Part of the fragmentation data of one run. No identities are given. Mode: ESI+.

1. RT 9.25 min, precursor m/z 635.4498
vs (>60%): 635.4426. s (25-60%): 501.2512; 633.4267. m (5-25%): 411.2015; 495.4384; 521.3087; 521.3514; 522.2617; 522.3058; 523.3113; 524.3228; 633.5106. w (<5%): 180.0598; 185.1325; 186.1274; 187.1290; 233.1798; 240.1354; 240.1784; 279.2304; 299.1678; 299.2592; 305.1052; 310.2374; 347.1853; 392.1901; 404.2434; 411.1736; 412.0686; 430.2759; 449.2720; 464.4445; 467.2424; 502.2533; 574.4446; 633.3498.

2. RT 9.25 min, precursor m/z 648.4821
vs (>60%): 190.1264; 286.1446; 378.2260; 406.2235. s (25-60%): 304.1553. m (5-25%): 173.1020; 176.1047; 177.0871; 188.1071; 193.1187; 217.1273; 226.1234; 240.1381; 242.1213; 245.1115; 265.1724; 276.1626; 287.1502; 291.1212; 291.1928; 294.1481; 305.1653; 309.2060; 322.1653; 332.2238; 337.1988; 350.1562; 360.2163; 364.3506; 379.2371; 424.2335; 434.2876; 490.3577; 509.4529; 536.3533; 537.3591.

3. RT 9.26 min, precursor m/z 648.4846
vs (>60%): 286.1448; 378.2265. s (25-60%): 190.1239; 245.1168; 304.1554; 322.1613; 350.1601; 406.2161. m (5-25%): 135.0977; 176.1078; 177.0961; 188.1083; 217.1222; 226.1269; 227.1105; 240.1411; 246.1248; 258.1026; 276.1624; 287.1447; 332.1532; 332.2242; 351.1597; 360.2199; 364.3584; 379.2072; 407.2366; 424.2439; 434.3122; 462.2793; 490.3502; 509.4506; 518.3490; 519.3380; 536.3670; 648.4895.

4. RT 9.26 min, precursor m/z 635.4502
vs (>60%): 633.4318; 635.4488. s (25-60%): 521.3099. m (5-25%): 409.1815; 501.2621; 523.3257; 524.3355. w (<5%): 106.0681; 121.0974; 127.1288; 138.1394; 193.0793; 195.0969; 197.0720; 197.0884; 199.1573; 201.1293; 217.1174; 225.1428; 240.1936; 292.2135; 335.2004; 350.1710; 354.2335; 368.3938; 410.1802; 423.2829; 471.0684; 522.3200; 523.3878; 540.4079; 580.3441; 592.4233; 596.3984; 632.5063; 632.6579.

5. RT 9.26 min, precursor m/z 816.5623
vs (>60%): 391.2830; 756.5321; 814.5222; 814.5681; 815.0399. s (25-60%): 158.0810; 160.0456; 203.0706; 216.0732; 245.1616; 260.9103; 263.1363; 263.1938; 268.1680; 272.1232; 281.1215; 293.1729; 294.1957; 313.3236; 314.1321; 318.1652; 321.1502; 322.2613; 325.1154; 334.2046; 362.1525; 366.2025; 380.1570; 381.1902; 384.2538; 415.2273; 461.2330; 470.2420; 489.3087; 640.5446; 706.4426.

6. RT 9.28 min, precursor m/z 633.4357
vs (>60%): 633.4365. s (25-60%): 521.3146. m (5-25%): 145.0662; 162.1378; 169.0625; 179.0692; 179.1050; 195.0661; 196.0713; 197.0721; 223.0737; 233.2240; 236.1539; 263.1307; 304.2498; 353.0976; 391.1636; 409.1832; 410.2054; 465.2514; 466.2635; 522.3118; 523.3307; 541.4421; 561.3364; 630.4963; 630.5393. w (<5%): 177.1656; 207.1438; 256.1967; 262.1143; 411.2331; 495.4397; 496.4207; 524.3429; 575.4705.

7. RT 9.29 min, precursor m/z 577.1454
vs (>60%): 187.1126; 410.1632. s (25-60%): 243.1780; 354.1012; 411.1608. m (5-25%): 159.1167; 165.9846; 167.9955; 173.1339; 188.1175; 201.1587; 215.1799; 216.1836; 229.1685; 245.1394; 261.1350; 382.1643; 412.1580; 577.1477. w (<5%): 161.0479; 173.0981; 189.1348; 202.1278; 207.0144; 244.1811; 320.1230; 336.1303; 354.0222; 354.1925; 355.0873; 355.1159; 364.1825; 368.0773; 383.1692; 410.2737; 575.5013.

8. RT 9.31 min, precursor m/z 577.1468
vs (>60%): 410.1630. s (25-60%): 187.1138; 243.1779; 411.1510. m (5-25%): 145.0691; 158.1171; 165.9844; 188.1205; 193.9649; 201.1311; 201.1642; 213.1108; 213.1494; 215.1773; 224.9963; 229.1618; 235.1371; 243.2116; 252.1283; 261.1064; 261.1394; 310.3226; 347.1868; 354.1005; 354.1920; 355.1062; 364.2236; 370.1272; 377.1812; 382.1747; 383.2643; 395.4036; 412.1642; 466.2954; 517.5186; 577.1549.

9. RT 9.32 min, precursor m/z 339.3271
vs (>60%): 256.2654. s (25-60%): 95.0840; 257.2679. m (5-25%): 121.1004; 126.1087; 132.0949; 135.1127; 139.1151; 149.1341; 153.1249; 197.0175; 247.2451; 284.2921; 296.3366; 297.2943; 303.3032; 321.3108; 337.2418; 337.3319. w (<5%): 150.1397; 299.9922.

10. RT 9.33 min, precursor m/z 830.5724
vs (>60%): 830.5732. s (25-60%): 828.5685. m (5-25%): 124.0867; 224.1488; 242.9061; 255.1307; 260.1685; 288.1692; 307.1504; 316.1568; 332.1512; 334.1652; 335.1650; 352.1681; 353.1882; 358.1573; 461.3570; 471.2555; 484.2441; 497.1711; 589.5186; 656.4014; 658.4081; 659.4238; 659.4565; 718.4404; 720.4599; 762.4900; 766.3780; 770.5402; 772.5497; 827.5916; 828.2154; 828.6401. w (<5%): 302.2165; 340.2773.

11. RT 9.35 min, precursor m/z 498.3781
vs (>60%): 129.0740; 207.1235. s (25-60%): 137.0434; 207.0961; 208.1280; 241.1136. m (5-25%): 128.0653; 130.0804; 135.0271; 138.0308; 139.0348; 144.0532; 147.9528; 153.1354; 162.8602; 163.0576; 167.9945; 175.1569; 178.1424; 187.1219; 195.1669; 205.1052; 223.1242; 224.0969; 224.1171; 224.1473; 239.2664; 251.1717; 313.2077; 333.0408; 354.2211; 381.3156; 401.4255; 438.1656; 445.4037; 496.3818.

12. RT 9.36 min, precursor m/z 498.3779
vs (>60%): 207.1182. s (25-60%): 129.0683; 137.0413. m (5-25%): 100.1226; 100.9588; 130.0638; 133.1005; 138.0457; 156.0639; 163.0612; 208.1241; 223.1173; 228.1944; 234.1403; 241.1075; 347.2778; 394.4020; 498.3793. w (<5%): 118.9948; 137.0800; 151.1506; 153.0136; 172.0130; 202.1312; 205.1026; 239.0864; 243.1120; 284.1542; 299.1889; 413.4218; 482.3873; 496.3692.

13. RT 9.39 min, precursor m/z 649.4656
vs (>60%): 649.4696. s (25-60%): 509.4578. m (5-25%): 95.0844; 155.0163; 185.0857; 190.1229; 193.0497; 211.0697; 211.2204; 213.0770; 240.2484; 286.1451; 365.1739; 510.4651; 535.3184; 535.3684; 537.3378; 538.3346; 589.4108; 589.4427; 647.4526. w (<5%): 97.1031; 139.0762; 154.0827; 214.0817; 222.1663; 271.2407; 299.2552; 314.2769; 335.1837; 378.2064; 424.2061; 481.2521; 511.4505; 511.4770; 590.4608.

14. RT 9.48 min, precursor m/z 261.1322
vs (>60%): 184.1259; 191.8152; 192.8777; 203.0533; 232.8573. s (25-60%): 176.1054.

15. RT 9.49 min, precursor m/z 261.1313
vs (>60%): 261.1299. m (5-25%): 105.0700; 110.1025; 113.0014; 143.0493; 174.0654; 177.0654; 192.8726; 219.0765; 221.0941. w (<5%): 189.1402; 201.1164; 243.8638.

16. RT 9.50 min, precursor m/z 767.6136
vs (>60%): 164.0039; 308.1555. s (25-60%): 120.9690; 197.1940; 280.1530; 625.4766; 719.4923; 719.5322; 720.5112; 723.4733; 723.5183. m (5-25%): 149.0909; 197.0551; 231.1750; 245.1386; 267.1950; 272.1178; 290.1422; 309.1591; 343.2403; 382.2419; 422.2583; 453.2400; 454.2078; 501.2479; 579.3326; 579.3733; 580.3813; 593.3698; 604.3239; 625.5291; 720.4641; 724.5182; 728.4806; 764.4782; 765.4848.

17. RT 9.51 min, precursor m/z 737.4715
vs (>60%): 164.0110; 308.1508. s (25-60%): 309.1522; 575.4359; 577.5215; 578.5155; 597.5039; 598.4961; 599.5092; 697.4852; 735.4634. m (5-25%): 113.1014; 120.9692; 128.0322; 145.9980; 157.0974; 203.1114; 218.1599; 229.2176; 234.1535; 245.1093; 245.1380; 262.1517; 304.1115; 391.2314; 436.2413; 441.2413; 563.5264; 576.4584; 581.9673; 597.4592; 600.5166; 697.4214; 720.5296; 734.4660; 735.9619.

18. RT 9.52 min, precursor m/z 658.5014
vs (>60%): 658.4922. s (25-60%): 546.3734; 656.4940. m (5-25%): 179.0709; 432.2206; 432.2556; 434.2543; 435.2636; 544.3510; 544.4208; 547.3441. w (<5%): 98.9836; 203.1093; 225.0952; 251.1973; 263.0554; 304.0196; 304.1302; 305.2636; 334.1770; 369.2559; 370.2180; 416.2443; 433.2498; 521.4088; 545.3607; 545.3895; 547.3902; 548.3300; 598.4288; 601.4606; 615.2633; 615.3875; 626.5219; 655.5307; 656.5995.

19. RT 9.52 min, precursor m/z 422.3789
vs (>60%): 422.3816. m (5-25%): 134.0997; 337.2644; 394.3244. w (<5%): 135.0289; 135.0881; 181.0258; 182.9496; 212.2020; 238.1727; 239.1690; 243.0779; 253.1860; 253.9151; 256.2675; 257.2688; 260.2361; 260.2674; 266.1865; 274.2616; 294.2343; 295.2202; 296.2479; 306.2138; 312.9745; 336.2673; 337.2912; 338.3539; 351.2871; 362.3119; 379.2999; 395.3228; 402.3746; 419.3918; 420.3666; 420.4301.

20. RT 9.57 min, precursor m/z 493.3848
vs (>60%): 381.2625; 493.3826. m (5-25%): 223.1262; 269.1295; 270.1346; 316.7918; 381.2170; 382.2710; 383.2695. w (<5%): 141.1449; 168.0699; 173.1278; 211.1142; 229.7973; 274.7995; 288.1982; 292.8156; 319.8000; 341.2291; 363.8018; 381.3355; 382.2290; 409.0149; 409.2429; 431.4205; 449.3591; 451.3871; 451.7729; 455.3296; 467.9771; 473.2718; 488.2775; 490.3282; 491.3853; 491.4355.

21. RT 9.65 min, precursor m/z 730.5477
vs (>60%): 589.5236. s (25-60%): 590.5260. m (5-25%): 95.0842; 97.0714; 149.1367; 151.1529; 163.1438; 164.0088; 195.0066; 233.2296; 247.2412; 265.1766; 265.2555; 320.1127; 326.2719; 535.5045; 563.5103; 564.5009; 585.4924; 586.4989; 588.6722; 591.5359; 727.4697; 727.5115; 727.9754; 728.0140; 728.4997. w (<5%): 155.1468; 211.1883; 280.3101; 345.1871; 391.2831; 535.4335; 565.4871; 566.5479; 728.1288.

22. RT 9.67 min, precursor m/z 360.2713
vs (>60%): 360.2673. m (5-25%): 136.0264; 150.0473; 164.0569; 202.1275; 299.1971. w (<5%): 149.0299; 153.9928; 158.7994; 246.1193; 298.1467.

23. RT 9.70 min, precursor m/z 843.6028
vs (>60%): 843.5942. s (25-60%): 164.0083. m (5-25%): 118.0809; 120.9709; 198.0730; 217.1305; 221.0890; 237.0967; 245.9445; 247.0917; 279.1537; 305.1440; 308.3281; 309.1346; 311.0769; 311.1258; 339.2975; 347.2450; 451.3294; 458.2286; 476.1551; 483.2878; 491.2094; 493.1653; 509.4742; 534.1631; 549.1626; 567.4811; 578.5120; 589.5254; 610.4675; 661.3270; 673.4624; 711.4704; 784.5755; 841.9199.

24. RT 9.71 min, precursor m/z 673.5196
vs (>60%): 177.0904; 337.2364; 535.4724. s (25-60%): 193.1221. m (5-25%): 97.1046; 109.1038; 120.9690; 135.1164; 137.1302; 164.0089; 178.0941; 194.1194; 225.2227; 237.2290; 265.1622; 265.1859; 266.1804; 280.2579; 338.2408; 387.1908; 425.3424; 497.3550; 509.4627; 531.4366; 536.4795. w (<5%): 97.1219; 123.1202; 149.1288; 211.2095; 219.2179; 311.2550; 497.4326; 498.4075; 510.4668; 575.4838; 670.5055.

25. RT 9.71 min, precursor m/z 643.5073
vs (>60%): 177.0891; 193.1192. s (25-60%): 337.2272. m (5-25%): 178.0911; 194.1233; 209.1318; 265.1808; 338.2338; 497.3877; 498.3789; 498.4092. w (<5%): 105.0695; 137.1347; 163.0431; 178.2246; 191.1003; 193.1838; 207.1368; 218.1645; 235.1649; 263.1736; 286.1975; 290.0684; 296.2447; 319.2771; 330.1342; 352.2782; 353.2796; 358.2668; 358.3363; 457.3712; 500.2583; 617.8990; 640.4279; 641.4553; 643.4988.

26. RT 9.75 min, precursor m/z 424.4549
vs (>60%): 256.2544. m (5-25%): 128.0998; 142.9932; 177.1597; 256.1229; 257.2580; 258.3003; 284.2649; 422.3511. w (<5%): 134.9872; 171.0025; 190.9909; 249.9663; 258.8239; 337.2487; 368.2468; 385.2404.

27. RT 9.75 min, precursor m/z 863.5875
vs (>60%): 863.5758. s (25-60%): 311.1086; 861.5593. m (5-25%): 118.0860; 164.0021; 181.0260; 203.1163; 204.8926; 228.9271; 245.9198; 248.0951; 265.1047; 265.2376; 279.1882; 293.0706; 293.1060; 305.1607; 305.2381; 306.1456; 310.0899; 323.2932; 465.2929; 482.2845; 495.1642; 509.4696; 557.3959; 557.4430; 566.3827; 577.5298; 603.5631; 694.4316; 698.5189; 720.4368; 726.3014; 734.2382; 803.5508.

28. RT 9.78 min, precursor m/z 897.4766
vs (>60%): 563.2258; 619.3019. s (25-60%): 107.0487; 163.1109; 415.1794; 564.2336; 620.2991; 675.3100; 675.3749. m (5-25%): 108.0449; 149.0514; 149.0711; 205.1347; 213.0728; 219.1590; 232.0595; 249.1091; 381.2073; 415.1339; 416.1795; 471.2851; 513.2509; 564.3005; 565.2381; 566.1802; 566.2458; 619.2259; 621.3057; 676.3235; 676.3665; 677.3840; 712.2724; 732.4297; 767.3665; 768.3349; 823.3977.

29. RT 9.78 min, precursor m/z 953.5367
vs (>60%): 563.2227; 619.2979; 675.3657. s (25-60%): 415.1839; 471.2305; 564.2495; 620.3009; 676.3546; 731.4067; 732.4330. m (5-25%): 107.0557; 149.0598; 163.1093; 217.1163; 306.1729; 398.1797; 416.1600; 472.2544; 501.2329; 528.2772; 565.2068; 566.2248; 617.4048; 621.2698; 621.3260; 621.3760; 622.0420; 677.3390; 678.3510; 711.2899; 713.2869; 730.3254; 731.2943; 733.4061; 767.6915; 823.3495.

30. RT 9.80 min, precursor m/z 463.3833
vs (>60%): 463.3834. m (5-25%): 95.0836; 299.0552; 301.0528; 418.4524; 420.2803.

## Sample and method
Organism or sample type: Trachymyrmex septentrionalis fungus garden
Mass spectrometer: maXis
Preparation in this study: Fungus garden extracted with DCM:MeOH 2:1; UPLC on Kinetex 1.7 um C18 column (50x2.1 mm) with maXis Q-TOF (Bruker) ESI MS/MS.
Study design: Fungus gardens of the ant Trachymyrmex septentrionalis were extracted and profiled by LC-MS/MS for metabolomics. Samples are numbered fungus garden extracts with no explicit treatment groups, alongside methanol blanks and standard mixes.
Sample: material: fungus garden; method: C18 UHPLC, maXis Q-TOF ESI; extract: DCM:MeOH 2:1
Title: 20180213 NSF FGA metadata MassIVE
Accession: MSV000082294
